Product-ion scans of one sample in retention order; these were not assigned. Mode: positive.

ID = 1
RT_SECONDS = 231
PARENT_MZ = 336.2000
mz        Rel. Int.
===================
97.1147   159
111.1128  109
115.0781  103
123.1657  241
157.2073  105
222.1557  72
276.1378  254
277.1729  77
285.2324  103
290.2470  69
300.2877  90
301.1675  178
318.2318  1000
319.1779  623

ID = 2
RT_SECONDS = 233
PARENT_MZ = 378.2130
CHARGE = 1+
mz        Rel. Int.
===================
99.0713   648
101.1316  453
111.1136  331
115.0514  594
123.0865  366
141.1580  306
142.1460  175
157.0902  538
231.1577  116
248.1776  215
318.2447  126
343.2392  185
360.1659  669
361.1618  1000

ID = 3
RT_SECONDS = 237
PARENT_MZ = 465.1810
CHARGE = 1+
mz        Rel. Int.
===================
387.2207  602
409.1385  406
433.1803  1000
447.2968  44

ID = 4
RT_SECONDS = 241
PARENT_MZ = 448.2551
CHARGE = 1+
mz        Rel. Int.
===================
97.0770   128
99.0604   162
115.0577  143
123.0719  157
141.1674  110
157.0791  125
169.0780  261
318.2075  302
371.2214  137
392.1678  299
413.3388  302
429.4419  164
430.4176  370
431.2621  1000

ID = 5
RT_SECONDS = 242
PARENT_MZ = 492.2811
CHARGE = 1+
mz        Rel. Int.
===================
111.0420  99
113.1083  108
123.0279  131
157.0487  125
362.2204  209
399.8192  191
415.0996  118
432.3101  214
444.3940  203
457.2846  336
473.4536  189
474.3878  754
475.2787  590
492.2845  1000

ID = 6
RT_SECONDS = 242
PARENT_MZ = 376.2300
mz        Rel. Int.
===================
97.0946   119
99.0681   375
111.0989  70
113.0806  104
123.0801  70
132.1091  354
133.1410  151
157.0172  549
169.1052  89
299.1088  93
320.9996  133
341.1094  453
358.2686  193
359.1778  1000

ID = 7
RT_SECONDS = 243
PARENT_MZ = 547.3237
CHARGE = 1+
mz        Rel. Int.
===================
235.2117  51
285.1889  43
321.3279  44
371.2844  47
417.2274  603
418.2657  288
487.3665  69
489.3286  51
503.5198  53
512.2912  77
528.5937  89
529.4519  1000
530.3746  923

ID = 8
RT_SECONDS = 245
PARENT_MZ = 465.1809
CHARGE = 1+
mz        Rel. Int.
===================
387.2010  640
409.1277  380
433.1556  1000

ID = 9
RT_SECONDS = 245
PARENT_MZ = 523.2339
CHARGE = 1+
mz        Rel. Int.
===================
279.1440  56
323.2812  90
335.2920  84
337.2368  81
349.1787  74
393.2420  89
409.2124  83
423.2985  94
435.2902  130
463.1990  195
465.1990  1000
505.1426  668
506.0209  115
514.6623  274

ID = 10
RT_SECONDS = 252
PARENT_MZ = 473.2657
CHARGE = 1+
mz        Rel. Int.
===================
255.1486  127
267.1891  99
283.2133  104
343.2923  215
385.2401  176
399.3435  109
413.3255  206
415.3005  154
417.2865  93
437.4326  205
438.3780  221
454.2612  137
455.3054  1000
456.3050  631

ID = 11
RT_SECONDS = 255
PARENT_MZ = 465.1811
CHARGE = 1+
mz        Rel. Int.
===================
387.2147  617
409.1494  536
433.2184  1000

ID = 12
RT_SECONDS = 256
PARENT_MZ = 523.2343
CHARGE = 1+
mz        Rel. Int.
===================
279.1949  53
339.1012  57
353.2360  41
393.3079  67
423.3354  49
435.3697  48
463.2691  166
465.2007  1000
477.1931  77
504.7320  89
505.4220  237
506.3910  87
517.8053  74

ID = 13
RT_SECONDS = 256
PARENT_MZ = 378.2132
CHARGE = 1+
mz        Rel. Int.
===================
97.1224   538
99.0269   898
101.1210  278
111.1159  448
113.1185  442
115.0339  691
123.0919  361
141.1329  420
157.1529  559
248.1442  649
322.1768  630
343.2548  325
360.3475  1000
361.1896  975

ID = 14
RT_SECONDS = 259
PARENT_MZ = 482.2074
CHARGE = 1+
mz        Rel. Int.
===================
419.3696  46
463.3466  58
464.4730  244
465.2259  1000

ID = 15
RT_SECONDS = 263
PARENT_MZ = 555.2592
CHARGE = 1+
mz        Rel. Int.
===================
425.2076  70
465.3341  60
492.8233  122
495.3331  47
497.1597  1000
502.7772  219
537.3123  108
546.8370  94

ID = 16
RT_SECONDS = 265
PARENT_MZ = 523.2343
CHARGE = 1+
mz        Rel. Int.
===================
435.3607  45
463.3210  55
465.2001  1000
505.3307  99

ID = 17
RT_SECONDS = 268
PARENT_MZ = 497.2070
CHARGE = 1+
mz        Rel. Int.
===================
197.0813  124
401.2643  452
419.2360  1000
440.1767  156
441.1833  116
447.2023  207
465.2204  616
479.2288  310

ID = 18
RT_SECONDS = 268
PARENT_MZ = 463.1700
mz        Rel. Int.
===================
275.0088  136
351.0403  211
407.1028  1000
463.1651  297

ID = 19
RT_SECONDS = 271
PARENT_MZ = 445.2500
mz        Rel. Int.
===================
313.2255  147
357.2034  200
385.1577  281
387.2024  131
389.2848  117
399.2644  123
409.3565  211
410.3057  140
417.4040  137
426.6664  202
427.3156  1000
428.3182  674
429.1712  328
436.7887  546

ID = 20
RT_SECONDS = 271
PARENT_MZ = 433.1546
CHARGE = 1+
mz        Rel. Int.
===================
321.0435  234
347.1107  63
377.0902  1000

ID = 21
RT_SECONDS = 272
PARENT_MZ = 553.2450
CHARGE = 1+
mz        Rel. Int.
===================
309.2831  45
365.3267  40
465.2388  289
466.3360  186
493.1447  77
494.4235  41
495.2381  1000
535.4709  111
544.2343  216

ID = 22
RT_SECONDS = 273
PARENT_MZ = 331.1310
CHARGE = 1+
mz        Rel. Int.
===================
83.0462   100
101.0993  45
175.0141  631
181.0213  70
227.0170  86
231.0491  436
275.0860  1000
313.1859  99

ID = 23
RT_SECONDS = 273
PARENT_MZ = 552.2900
mz        Rel. Int.
===================
422.1221  61
465.1271  1000
492.2031  50
506.3327  68
533.6953  48
534.3727  103
535.3276  64
543.8920  112

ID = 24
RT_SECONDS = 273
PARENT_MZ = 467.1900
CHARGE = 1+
mz        Rel. Int.
===================
117.0097  71
160.9648  71
221.1660  66
331.1311  149
332.1370  270
333.1369  752
371.1902  118
378.0970  122
379.0974  334
389.2011  480
411.1229  115
435.1617  1000
449.1802  82
467.1859  836

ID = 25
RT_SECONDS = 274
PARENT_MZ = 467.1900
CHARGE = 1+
mz        Rel. Int.
===================
387.2401  89
388.2343  617
389.1936  411
409.1833  54
410.1492  256
411.1405  157
433.1870  98
434.2245  1000
435.1649  664

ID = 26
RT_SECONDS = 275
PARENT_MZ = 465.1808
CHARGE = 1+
mz        Rel. Int.
===================
387.2403  643
409.1594  279
433.1968  1000

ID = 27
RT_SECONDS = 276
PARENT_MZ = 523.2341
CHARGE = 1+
mz        Rel. Int.
===================
463.2568  57
465.2956  1000
504.6952  55
505.4813  81
514.7671  41

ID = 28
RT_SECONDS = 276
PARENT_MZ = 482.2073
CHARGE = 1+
mz        Rel. Int.
===================
297.2031  63
419.8325  47
464.4760  190
465.2339  1000

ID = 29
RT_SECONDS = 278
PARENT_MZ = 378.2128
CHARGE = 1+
mz        Rel. Int.
===================
95.0971   140
97.0970   405
101.1254  247
111.0707  276
113.1084  347
115.0670  494
123.0605  231
141.1885  335
157.0672  388
248.2240  293
318.2749  149
343.2218  149
360.3489  893
361.2918  1000

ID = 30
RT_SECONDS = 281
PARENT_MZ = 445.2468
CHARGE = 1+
mz        Rel. Int.
===================
133.1037  118
313.1115  312
316.3444  128
329.2979  140
367.2565  151
382.0371  123
385.1632  109
387.3079  137
394.3323  134
408.4189  133
427.2139  1000
428.3117  507
429.1494  142
436.7453  689

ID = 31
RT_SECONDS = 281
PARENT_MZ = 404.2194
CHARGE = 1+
mz        Rel. Int.
===================
123.1483  43
139.1213  43
157.1268  51
243.1866  41
327.1693  73
330.1652  59
341.1187  75
353.2685  49
368.3661  43
369.1882  172
385.4541  45
386.4346  281
387.2131  1000
387.8328  44

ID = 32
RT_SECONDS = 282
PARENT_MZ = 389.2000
mz        Rel. Int.
===================
332.1346  272
333.1369  1000
389.1981  439

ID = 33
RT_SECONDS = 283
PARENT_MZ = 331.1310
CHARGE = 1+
mz        Rel. Int.
===================
83.0873   109
175.0249  652
181.0363  69
227.0331  72
231.0928  428
275.0767  1000
313.2013  60

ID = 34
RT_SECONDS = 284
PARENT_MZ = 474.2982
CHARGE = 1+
mz        Rel. Int.
===================
123.0439  58
169.1194  56
301.2303  48
387.1971  348
397.1930  67
399.3058  45
421.1261  48
423.2780  67
438.3600  53
439.2399  334
455.3259  124
456.4407  252
457.2695  1000
465.7582  59

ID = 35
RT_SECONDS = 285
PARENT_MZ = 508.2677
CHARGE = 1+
mz        Rel. Int.
===================
122.0464  1000
123.0109  94
157.0826  77
378.1851  77
433.2898  53
447.3041  60
448.2556  76
449.2914  48
472.3175  54
473.2142  97
489.3422  197
490.3090  284
491.2788  292
499.1924  50

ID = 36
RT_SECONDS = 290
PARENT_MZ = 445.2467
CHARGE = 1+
mz        Rel. Int.
===================
255.1636  104
313.0600  128
357.2682  139
385.1052  250
387.1377  146
389.2878  98
399.3730  140
409.3075  167
410.3267  111
426.5034  102
427.3256  1000
428.1791  483
429.0582  314
436.7975  264

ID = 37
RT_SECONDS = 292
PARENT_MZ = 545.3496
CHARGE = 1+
mz        Rel. Int.
===================
415.2755  233
457.2143  123
472.4768  67
478.4053  1000
485.2975  150
486.6619  76
487.4210  108
501.3474  106
509.4193  82
510.4119  156
527.4110  496
528.3265  278
536.2711  99
537.3029  71

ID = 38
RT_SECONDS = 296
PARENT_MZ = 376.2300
mz        Rel. Int.
===================
97.1345   91
99.0937   366
113.0773  75
115.1366  77
123.0664  84
157.0906  554
169.1773  87
299.1110  105
301.1328  86
319.1729  128
320.1497  397
341.1951  424
357.7003  93
359.2216  1000

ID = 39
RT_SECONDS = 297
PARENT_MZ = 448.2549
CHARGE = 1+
mz        Rel. Int.
===================
99.0844   104
115.0100  150
157.0557  107
169.0539  243
318.1765  232
355.7127  1000
371.1996  88
391.0531  165
392.1639  97
413.2153  222
429.3601  147
430.4491  331
431.2132  624
439.6823  96

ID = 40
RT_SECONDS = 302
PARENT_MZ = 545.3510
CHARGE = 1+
mz        Rel. Int.
===================
415.1558  53
478.3802  419
482.4599  85
485.2659  47
488.1766  1000
495.3687  94
510.3132  54
527.2532  238
528.3273  133
536.3237  48

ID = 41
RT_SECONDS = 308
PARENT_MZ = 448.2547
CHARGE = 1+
mz        Rel. Int.
===================
169.0560  53
318.2082  58
355.7136  1000
413.2373  50
429.3241  46
430.4325  88
431.2137  160

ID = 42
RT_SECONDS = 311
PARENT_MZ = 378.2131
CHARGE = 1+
mz        Rel. Int.
===================
97.1327   489
99.0671   542
101.1271  209
111.0506  328
113.0589  321
115.0194  498
123.0623  207
140.9544  322
157.1278  389
248.1588  345
318.2240  314
343.1795  264
360.2799  1000
361.2029  991

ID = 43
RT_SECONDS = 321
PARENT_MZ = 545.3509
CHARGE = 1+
mz        Rel. Int.
===================
444.8465  93
472.6769  123
478.3664  1000
479.2090  64
502.9255  44
527.3473  136
528.3610  78
536.2366  280
536.9393  93

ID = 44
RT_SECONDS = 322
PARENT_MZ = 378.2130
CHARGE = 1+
mz        Rel. Int.
===================
97.1286   397
99.0536   509
101.1096  216
111.1456  180
113.1493  325
115.0754  266
123.1627  241
155.1926  128
157.0487  352
248.2564  169
289.0622  140
343.2339  253
360.3044  1000
361.2178  741

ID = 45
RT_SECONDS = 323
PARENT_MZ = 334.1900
mz        Rel. Int.
===================
97.0752   221
99.1137   166
101.0512  366
113.0455  231
115.0441  224
149.1424  131
157.0790  147
167.2060  178
171.1916  311
215.1581  152
274.2684  152
299.1206  306
316.3078  742
317.1459  1000

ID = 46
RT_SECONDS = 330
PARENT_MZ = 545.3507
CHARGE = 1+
mz        Rel. Int.
===================
396.9065  70
415.2803  95
444.7034  188
445.7415  231
455.1693  91
459.3254  182
471.5536  61
478.4936  1000
487.2953  108
501.3898  63
509.4350  70
527.3329  410
528.3524  312
536.9100  80

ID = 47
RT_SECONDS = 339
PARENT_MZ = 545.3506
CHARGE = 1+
mz        Rel. Int.
===================
272.3007  852
273.2857  1000
274.2881  182
444.5374  423
445.4540  219
446.4019  94
454.3887  45
457.3166  41
459.0747  135
483.3217  77
510.4412  50
527.4116  102
528.3812  104

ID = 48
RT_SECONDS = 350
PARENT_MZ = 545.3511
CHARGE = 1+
mz        Rel. Int.
===================
415.3438  285
441.3392  170
445.0134  614
446.2207  195
473.3734  178
483.1009  172
500.2946  180
510.3605  260
526.4944  206
527.4008  816
528.4984  564
536.4464  1000
537.1940  174
540.8926  268

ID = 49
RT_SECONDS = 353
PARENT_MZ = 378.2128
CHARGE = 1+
mz        Rel. Int.
===================
97.0442   204
98.9928   459
101.0876  195
115.1446  490
123.1081  247
141.0609  321
157.0961  411
248.1713  258
318.2781  200
322.1312  188
343.2516  259
360.2514  1000
361.1945  739
369.2752  213

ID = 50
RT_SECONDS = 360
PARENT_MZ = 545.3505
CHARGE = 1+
mz        Rel. Int.
===================
184.2010  167
413.2321  113
469.3938  156
485.2748  246
487.2044  387
495.4787  226
501.1865  152
503.0464  146
509.3845  141
510.4086  114
514.2410  112
526.4020  1000
527.4308  972
528.4593  511

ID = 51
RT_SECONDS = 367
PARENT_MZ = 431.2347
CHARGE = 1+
mz        Rel. Int.
===================
263.0473  150
319.1100  709
375.1728  1000

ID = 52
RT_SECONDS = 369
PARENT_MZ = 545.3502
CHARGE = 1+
mz        Rel. Int.
===================
384.4352  347
457.2134  332
464.1665  333
472.6677  491
473.3406  616
478.1155  924
478.9259  1000
485.3535  402
487.1605  352
510.5347  417
526.6368  893
527.4139  638
536.2145  406
537.0496  440

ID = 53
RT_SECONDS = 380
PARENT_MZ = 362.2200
mz        Rel. Int.
===================
97.0983   144
99.0774   190
101.0321  143
113.1049  97
115.0503  72
123.0780  105
157.1346  98
221.2139  109
302.2412  70
327.2551  73
343.3093  101
344.3093  312
345.2007  889
362.2202  1000

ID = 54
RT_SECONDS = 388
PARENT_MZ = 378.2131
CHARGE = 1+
mz        Rel. Int.
===================
97.0718   387
99.0634   458
101.0373  181
111.1124  197
123.1209  255
139.1602  139
141.1368  252
157.0201  411
248.2209  205
343.2474  229
359.2544  164
360.2737  1000
361.2087  649
369.2110  139

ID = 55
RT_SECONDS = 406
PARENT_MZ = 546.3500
mz        Rel. Int.
===================
104.1071  407
105.1104  121
184.0739  1000
185.0775  295
186.0782  166
527.3340  53
528.3366  93
546.3469  310

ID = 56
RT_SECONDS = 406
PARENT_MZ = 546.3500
mz        Rel. Int.
===================
184.0886  280
185.0659  81
527.3505  1000
528.3577  693
529.3266  130

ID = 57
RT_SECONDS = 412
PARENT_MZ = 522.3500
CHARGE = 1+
mz        Rel. Int.
===================
104.1071  406
105.1103  130
184.0739  1000
185.0775  371
186.0782  227
504.3366  97
522.3472  179

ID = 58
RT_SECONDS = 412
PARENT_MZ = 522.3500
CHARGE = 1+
mz        Rel. Int.
===================
184.0760  266
185.0807  97
186.1063  51
502.4198  46
503.4452  473
504.4042  1000

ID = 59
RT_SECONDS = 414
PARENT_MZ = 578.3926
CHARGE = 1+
mz        Rel. Int.
===================
520.3485  1000

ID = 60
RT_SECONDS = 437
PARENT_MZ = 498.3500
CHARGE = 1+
mz        Rel. Int.
===================
184.0738  1000
185.0773  407
186.0781  311

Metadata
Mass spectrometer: LTQ Velos ETD
Run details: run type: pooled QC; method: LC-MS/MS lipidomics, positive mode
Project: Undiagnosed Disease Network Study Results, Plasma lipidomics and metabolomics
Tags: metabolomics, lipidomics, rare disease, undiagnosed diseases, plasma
